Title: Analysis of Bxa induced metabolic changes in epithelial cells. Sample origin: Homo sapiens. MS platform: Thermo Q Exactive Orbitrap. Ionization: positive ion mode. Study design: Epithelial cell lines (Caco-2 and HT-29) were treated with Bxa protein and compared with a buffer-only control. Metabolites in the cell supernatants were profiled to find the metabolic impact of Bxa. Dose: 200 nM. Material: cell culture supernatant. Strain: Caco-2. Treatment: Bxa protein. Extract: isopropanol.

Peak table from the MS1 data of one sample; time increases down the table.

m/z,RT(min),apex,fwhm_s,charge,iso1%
710.519,0.45,1.1e5,1,-,-
288.290,0.45,1.1e5,2,-,-
360.150,0.45,6.8e4,1,-,-
560.471,0.45,6.3e4,1,-,-
214.228,0.45,5.0e4,2,-,-
80.948,0.45,4.7e4,2,-,-
316.321,0.45,4.3e4,5,1,12
466.411,0.45,3.9e4,1,1,23
356.280,0.45,3.2e4,2,-,-
664.458,0.45,3.2e4,1,-,-
510.437,0.45,3.0e4,1,-,-
78.723,0.45,2.6e4,1,-,-
576.466,0.45,2.3e4,1,-,-
325.113,0.45,2.2e4,2,-,-
422.384,0.45,1.9e4,5,-,-
72.081,0.45,1.8e4,29,-,-
273.254,0.46,6.5e4,4,-,-
334.223,0.46,3.0e4,4,-,-
444.309,0.46,3.0e4,12,1,26
290.196,0.46,2.3e4,3,-,-
346.223,0.46,2.2e4,24,-,-
423.064,0.46,1.9e4,1,-,-
368.243,0.46,1.9e4,20,-,-
216.923,0.47,8.2e4,3,-,-
371.316,0.47,5.3e4,42,-,-
218.920,0.47,3.0e4,2,-,-
569.434,0.47,2.6e4,1,-,-
553.460,0.47,2.1e4,2,-,-
276.181,0.47,1.9e4,3,-,-
274.201,0.47,1.8e4,8,-,-
158.964,0.47,4.3e4,3,-,-
144.102,0.47,3.3e4,40,-,-
318.228,0.47,2.7e4,4,-,-
316.212,0.47,2.1e4,7,-,-
210.058,0.47,1.9e4,13,-,-
226.952,0.48,1.3e5,3,-,-
243.942,0.48,4.0e4,4,-,-
90.977,0.48,3.5e4,3,-,-
172.133,0.48,2.5e4,9,-,-
146.980,0.48,2.4e4,29,-,-
